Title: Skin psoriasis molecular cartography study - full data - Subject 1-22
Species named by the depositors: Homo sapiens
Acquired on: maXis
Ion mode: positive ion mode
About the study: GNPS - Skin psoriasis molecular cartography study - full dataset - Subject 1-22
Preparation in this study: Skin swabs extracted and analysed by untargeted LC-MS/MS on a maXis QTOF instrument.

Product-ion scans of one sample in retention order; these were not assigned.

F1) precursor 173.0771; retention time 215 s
173.079 ... 1000; 148.973 ... 602; 132.011 ... 593; 95.088 ... 549; 157.088 ... 531; 101.028 ... 442; 144.970 ... 319; 113.054 ... 195; 149.935 ... 124

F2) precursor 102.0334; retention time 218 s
88.024 ... 1000; 97.031 ... 396; 78.976 ... 356; 79.018 ... 327; 84.077 ... 243; 97.068 ... 104; 89.095 ... 49

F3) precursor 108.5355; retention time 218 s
98.516 ... 1000

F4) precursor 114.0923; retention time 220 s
114.093 ... 1000; 87.046 ... 200

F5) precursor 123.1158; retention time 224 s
88.023 ... 1000; 120.045 ... 307; 113.033 ... 276; 97.027 ... 265; 79.017 ... 257; 109.036 ... 237; 102.031 ... 218; 88.976 ... 140; 79.031 ... 93; 88.907 ... 86; 91.104 ... 82; 117.845 ... 82; 100.137 ... 70; 111.038 ... 47

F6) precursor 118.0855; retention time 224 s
118.087 ... 1000; 76.188 ... 372

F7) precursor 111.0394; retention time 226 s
100.036 ... 1000; 88.026 ... 914; 100.010 ... 852; 108.019 ... 716; 87.003 ... 691; 97.028 ... 654; 107.994 ... 321; 98.874 ... 309; 99.048 ... 210

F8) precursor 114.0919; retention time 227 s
114.093 ... 1000; 100.625 ... 254

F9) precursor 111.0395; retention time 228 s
88.023 ... 1000; 99.014 ... 925; 87.004 ... 911; 96.007 ... 269

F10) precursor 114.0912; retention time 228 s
114.091 ... 1000; 114.109 ... 409; 114.054 ... 321; 114.022 ... 219

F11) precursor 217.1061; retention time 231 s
191.198 ... 1000; 153.976 ... 986; 183.105 ... 942; 201.109 ... 839; 153.085 ... 735; 178.019 ... 735; 89.070 ... 721; 186.024 ... 706; 188.131 ... 662; 199.126 ... 603; 194.949 ... 588; 203.901 ... 88

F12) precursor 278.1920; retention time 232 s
278.191 ... 1000; 188.003 ... 497; 204.105 ... 358; 237.938 ... 338; 218.106 ... 311; 171.067 ... 271; 252.054 ... 219; 210.145 ... 179

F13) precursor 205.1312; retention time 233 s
205.134 ... 1000; 95.088 ... 615; 140.996 ... 459; 97.064 ... 443; 187.001 ... 418; 100.994 ... 402; 151.057 ... 394; 179.044 ... 353; 178.119 ... 287; 95.103 ... 148

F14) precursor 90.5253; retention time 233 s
88.026 ... 1000; 90.525 ... 261; 79.022 ... 256

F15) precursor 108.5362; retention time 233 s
98.512 ... 1000; 96.011 ... 201; 87.002 ... 192; 97.513 ... 181; 105.775 ... 120

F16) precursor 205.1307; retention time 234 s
163.005 ... 1000; 105.034 ... 985; 149.104 ... 955; 162.002 ... 776; 179.033 ... 747; 105.070 ... 731; 177.020 ... 687; 178.122 ... 627; 188.978 ... 597; 141.097 ... 538; 181.012 ... 493

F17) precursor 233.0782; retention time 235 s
233.079 ... 1000; 107.114 ... 429; 230.974 ... 363; 141.081 ... 288; 188.140 ... 250; 225.102 ... 236; 175.031 ... 226; 187.108 ... 222; 211.987 ... 217; 169.990 ... 212; 216.056 ... 203; 218.109 ... 198; 190.975 ... 189; 217.109 ... 170; 175.195 ... 52

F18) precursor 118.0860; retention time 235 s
118.087 ... 1000; 118.032 ... 223; 116.964 ... 219; 117.086 ... 138

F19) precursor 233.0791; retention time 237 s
233.080 ... 1000; 209.963 ... 725; 135.052 ... 542; 199.028 ... 542; 225.848 ... 514; 173.083 ... 468; 221.008 ... 459; 217.115 ... 431; 101.058 ... 422; 211.028 ... 349

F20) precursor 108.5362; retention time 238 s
88.024 ... 1000; 99.010 ... 962; 96.009 ... 913; 87.002 ... 763; 98.014 ... 737

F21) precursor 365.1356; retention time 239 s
365.138 ... 1000; 183.988 ... 557; 101.062 ... 524; 233.066 ... 436; 304.939 ... 403; 347.163 ... 395; 227.902 ... 387; 344.136 ... 387; 99.117 ... 371; 346.145 ... 355; 133.086 ... 323; 229.996 ... 306; 346.948 ... 290; 97.097 ... 282; 347.311 ... 274; 250.158 ... 234; 307.224 ... 234

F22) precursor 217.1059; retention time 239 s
217.106 ... 1000; 80.951 ... 464; 154.045 ... 444; 201.016 ... 292; 113.964 ... 258; 194.985 ... 245; 191.008 ... 66

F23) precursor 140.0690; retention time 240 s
102.973 ... 1000; 122.982 ... 764; 120.979 ... 563; 98.953 ... 555; 138.039 ... 527; 121.976 ... 491; 116.964 ... 455; 140.067 ... 391; 121.067 ... 345; 109.011 ... 200

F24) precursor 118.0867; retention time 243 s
118.088 ... 1000; 84.888 ... 286

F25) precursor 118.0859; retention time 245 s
118.086 ... 1000; 95.220 ... 176

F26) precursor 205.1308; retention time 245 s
205.130 ... 1000; 174.973 ... 399; 178.119 ... 315; 169.003 ... 287; 187.010 ... 287; 141.092 ... 273; 187.097 ... 273; 186.013 ... 266; 159.115 ... 259; 187.996 ... 259

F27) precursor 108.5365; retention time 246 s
96.010 ... 1000; 100.034 ... 682; 87.004 ... 573; 97.031 ... 527; 95.012 ... 218; 99.889 ... 155; 96.982 ... 127

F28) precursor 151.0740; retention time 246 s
151.074 ... 1000; 135.103 ... 325; 107.071 ... 276; 123.021 ... 276; 131.976 ... 270; 107.084 ... 209

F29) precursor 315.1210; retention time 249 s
149.059 ... 1000; 127.071 ... 468; 299.159 ... 444; 125.029 ... 421; 248.974 ... 413; 221.114 ... 381; 257.139 ... 349; 255.096 ... 333; 270.839 ... 333; 291.968 ... 325; 254.138 ... 302; 239.237 ... 294; 274.012 ... 294; 155.862 ... 48

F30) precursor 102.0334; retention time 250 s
79.022 ... 1000; 97.029 ... 833; 88.021 ... 625; 80.967 ... 306

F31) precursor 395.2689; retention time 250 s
118.087 ... 1000; 278.192 ... 458; 299.960 ... 219; 320.259 ... 216; 237.129 ... 183; 350.854 ... 176; 372.864 ... 150; 370.094 ... 130; 158.964 ... 126; 374.367 ... 123; 393.309 ... 86; 331.216 ... 76; 375.946 ... 63

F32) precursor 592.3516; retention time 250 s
278.191 ... 1000; 279.192 ... 297; 280.200 ... 203; 205.098 ... 103; 240.099 ... 99; 190.788 ... 93; 278.248 ... 93; 216.998 ... 91; 533.014 ... 85; 574.377 ... 84; 381.276 ... 73; 147.024 ... 72; 234.129 ... 72; 233.132 ... 69; 204.097 ... 67; 273.963 ... 62; 313.028 ... 60; 549.203 ... 60; 192.089 ... 59; 475.288 ... 58; 105.070 ... 57; 499.135 ... 57

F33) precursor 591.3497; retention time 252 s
278.191 ... 1000; 279.194 ... 187; 233.132 ... 122; 205.098 ... 63; 218.107 ... 46; 280.190 ... 37; 238.865 ... 36; 234.139 ... 31; 277.704 ... 30

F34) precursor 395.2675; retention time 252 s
118.086 ... 1000; 123.118 ... 206; 255.055 ... 190; 354.742 ... 164; 119.089 ... 150; 172.882 ... 142; 278.180 ... 140; 359.833 ... 137; 284.882 ... 132; 133.063 ... 129; 217.080 ... 129; 248.877 ... 127; 279.200 ... 127; 349.883 ... 121; 120.087 ... 116; 373.241 ... 116; 313.201 ... 106; 147.005 ... 100; 380.834 ... 92; 170.971 ... 90; 366.809 ... 69; 354.850 ... 47

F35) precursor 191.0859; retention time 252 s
191.088 ... 1000; 91.055 ... 540; 90.905 ... 478; 164.065 ... 434

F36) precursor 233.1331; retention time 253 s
233.135 ... 1000; 218.111 ... 341; 92.078 ... 208; 91.051 ... 177; 117.065 ... 163; 203.086 ... 138; 215.087 ... 132; 105.073 ... 124; 129.072 ... 124; 222.951 ... 121; 205.146 ... 113; 149.063 ... 110; 191.129 ... 104; 161.059 ... 101; 213.934 ... 101; 205.092 ... 99; 217.106 ... 56

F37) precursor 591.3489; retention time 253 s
278.189 ... 1000; 279.194 ... 238; 233.131 ... 168; 218.106 ... 165; 327.216 ... 105; 234.130 ... 101; 333.252 ... 93; 278.243 ... 89; 414.997 ... 86; 179.081 ... 84; 215.052 ... 84; 236.765 ... 84; 351.212 ... 74; 289.007 ... 70; 492.813 ... 67; 309.102 ... 65; 410.953 ... 65; 231.116 ... 63; 547.156 ... 45; 192.040 ... 43; 583.115 ... 39; 279.266 ... 34

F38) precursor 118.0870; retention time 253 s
118.086 ... 1000; 79.922 ... 194; 99.076 ... 159

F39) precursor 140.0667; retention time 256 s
102.967 ... 1000; 125.985 ... 949; 120.977 ... 865; 81.031 ... 814; 122.112 ... 746; 103.975 ... 729

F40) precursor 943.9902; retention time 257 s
944.000 ... 1000; 129.051 ... 173; 533.984 ... 164; 395.485 ... 161; 832.666 ... 158; 879.703 ... 155; 868.202 ... 146; 156.041 ... 136; 625.702 ... 136; 460.992 ... 130; 271.121 ... 124; 457.009 ... 124; 482.266 ... 118; 719.824 ... 118; 463.094 ... 111; 252.124 ... 105; 372.194 ... 102; 450.982 ... 102; 819.804 ... 102; 490.812 ... 99; 846.710 ... 99; 750.127 ... 96

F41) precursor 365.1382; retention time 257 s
365.138 ... 1000; 233.082 ... 602; 226.946 ... 461; 256.827 ... 434; 157.060 ... 420; 298.166 ... 413; 152.979 ... 385; 239.071 ... 371; 283.200 ... 315; 281.977 ... 308; 345.015 ... 308; 315.238 ... 224; 286.007 ... 196; 288.889 ... 182; 351.041 ... 182; 298.918 ... 119; 348.116 ... 84; 307.332 ... 77

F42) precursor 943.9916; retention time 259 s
943.982 ... 1000; 766.930 ... 232; 849.709 ... 220; 761.473 ... 200; 941.994 ... 196; 521.081 ... 192; 912.923 ... 192; 323.154 ... 188; 132.988 ... 176; 764.740 ... 168; 618.883 ... 164; 658.937 ... 160; 659.779 ... 160; 680.160 ... 152; 433.926 ... 148; 624.877 ... 144; 841.893 ... 144; 608.247 ... 136; 729.902 ... 136; 404.934 ... 132; 585.937 ... 132; 747.799 ... 120

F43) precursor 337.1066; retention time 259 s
337.104 ... 1000; 136.071 ... 242; 277.018 ... 237; 165.068 ... 218; 231.092 ... 194; 209.077 ... 190; 320.907 ... 185; 335.193 ... 180; 236.869 ... 166; 309.889 ... 100; 294.358 ... 95

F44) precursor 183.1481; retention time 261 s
183.147 ... 1000; 156.138 ... 662; 167.025 ... 409; 157.138 ... 383; 111.124 ... 377; 84.959 ... 364; 125.998 ... 364; 160.968 ... 351; 97.969 ... 299; 155.064 ... 266; 161.969 ... 266; 125.034 ... 260; 156.162 ... 227; 159.967 ... 227; 177.987 ... 214; 125.063 ... 162

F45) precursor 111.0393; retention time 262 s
99.013 ... 1000; 88.024 ... 553; 96.010 ... 329; 97.029 ... 266; 105.015 ... 245; 100.030 ... 240; 99.915 ... 89

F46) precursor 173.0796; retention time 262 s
173.077 ... 1000; 137.083 ... 305; 119.056 ... 274; 114.093 ... 268

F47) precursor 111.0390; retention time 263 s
88.024 ... 1000; 97.030 ... 974; 96.015 ... 923; 87.003 ... 872; 99.013 ... 756; 107.001 ... 744; 90.005 ... 628; 92.939 ... 474

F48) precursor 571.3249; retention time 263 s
571.323 ... 1000; 324.220 ... 611; 375.064 ... 420; 124.126 ... 414; 421.914 ... 395; 562.505 ... 395; 531.506 ... 364; 157.108 ... 358; 259.116 ... 358; 306.977 ... 327; 442.176 ... 327; 433.173 ... 315; 552.017 ... 315; 569.130 ... 315; 489.109 ... 290; 214.772 ... 271; 145.047 ... 265; 258.083 ... 265; 123.123 ... 259; 371.225 ... 241; 554.200 ... 241; 512.143 ... 228

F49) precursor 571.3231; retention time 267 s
571.323 ... 1000; 202.102 ... 716; 145.051 ... 587; 177.052 ... 486; 311.907 ... 486; 253.138 ... 477; 161.009 ... 459; 541.493 ... 449; 97.994 ... 422; 133.086 ... 413; 529.917 ... 404; 203.113 ... 376; 402.215 ... 367; 569.192 ... 321; 512.773 ... 312; 525.077 ... 156; 531.533 ... 156; 421.338 ... 110; 209.005 ... 55

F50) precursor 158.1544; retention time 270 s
158.156 ... 1000; 113.979 ... 331; 141.959 ... 256; 102.091 ... 244; 97.097 ... 211; 141.109 ... 83

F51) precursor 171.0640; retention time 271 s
148.971 ... 1000; 149.943 ... 908; 156.991 ... 631; 171.061 ... 631; 155.007 ... 292

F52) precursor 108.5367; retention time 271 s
98.514 ... 1000; 97.515 ... 320

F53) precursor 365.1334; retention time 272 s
223.171 ... 1000; 327.032 ... 741; 137.097 ... 730; 251.143 ... 717; 338.115 ... 706; 339.117 ... 695; 202.111 ... 682; 297.110 ... 636; 321.095 ... 624; 262.944 ... 612; 300.146 ... 600; 229.017 ... 518; 309.143 ... 518; 195.127 ... 506; 350.240 ... 494; 348.713 ... 447; 117.095 ... 435; 355.663 ... 400; 286.074 ... 329; 202.133 ... 212

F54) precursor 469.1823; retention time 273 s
469.182 ... 1000; 313.000 ... 264; 403.068 ... 238; 428.078 ... 234; 409.141 ... 212; 199.065 ... 195; 428.148 ... 186; 454.209 ... 186; 417.032 ... 182; 303.095 ... 177; 280.880 ... 156; 237.139 ... 139; 341.236 ... 134; 257.056 ... 125; 342.026 ... 117; 434.821 ... 113; 467.171 ... 91; 467.300 ... 82

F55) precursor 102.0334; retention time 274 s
88.024 ... 1000; 84.957 ... 915; 93.111 ... 556; 97.028 ... 556; 79.016 ... 479

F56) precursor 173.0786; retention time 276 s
173.078 ... 1000; 87.081 ... 408; 137.095 ... 388; 127.076 ... 375; 116.022 ... 355; 151.057 ... 355; 158.977 ... 257

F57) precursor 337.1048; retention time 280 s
337.108 ... 1000; 277.142 ... 556; 95.049 ... 333; 137.053 ... 328; 109.028 ... 323; 235.098 ... 318; 184.947 ... 268; 242.929 ... 263; 319.278 ... 263; 310.004 ... 247; 320.284 ... 247; 299.138 ... 207; 215.148 ... 202; 254.148 ... 192; 101.056 ... 187; 277.048 ... 182; 322.329 ... 167; 121.104 ... 151

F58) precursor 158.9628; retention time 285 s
135.948 ... 1000; 86.879 ... 177; 96.935 ... 97; 104.899 ... 97

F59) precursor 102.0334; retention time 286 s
88.024 ... 1000; 97.031 ... 266; 79.017 ... 79

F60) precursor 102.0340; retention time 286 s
88.023 ... 1000; 97.026 ... 447; 91.032 ... 433; 79.015 ... 393; 84.957 ... 233

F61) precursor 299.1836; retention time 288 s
299.184 ... 1000; 237.181 ... 158; 242.043 ... 151; 121.099 ... 146; 171.132 ... 139; 274.885 ... 137; 195.054 ... 130; 189.834 ... 128; 125.034 ... 123; 175.980 ... 121; 139.010 ... 118; 233.027 ... 118; 281.163 ... 118; 237.086 ... 111; 237.151 ... 111; 260.080 ... 109; 239.080 ... 97; 256.938 ... 79; 196.050 ... 60; 282.936 ... 44; 277.803 ... 35; 130.029 ... 14

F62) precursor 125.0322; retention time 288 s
81.015 ... 1000; 99.024 ... 542; 87.890 ... 368; 122.042 ... 69

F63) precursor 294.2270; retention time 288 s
171.141 ... 1000; 265.141 ... 504; 172.143 ... 496; 163.107 ... 471; 184.077 ... 463; 199.106 ... 463; 277.196 ... 431; 222.120 ... 398; 255.049 ... 374; 261.039 ... 342; 170.013 ... 309; 110.070 ... 301; 84.957 ... 293; 197.019 ... 285; 158.962 ... 252; 221.111 ... 203; 267.968 ... 146
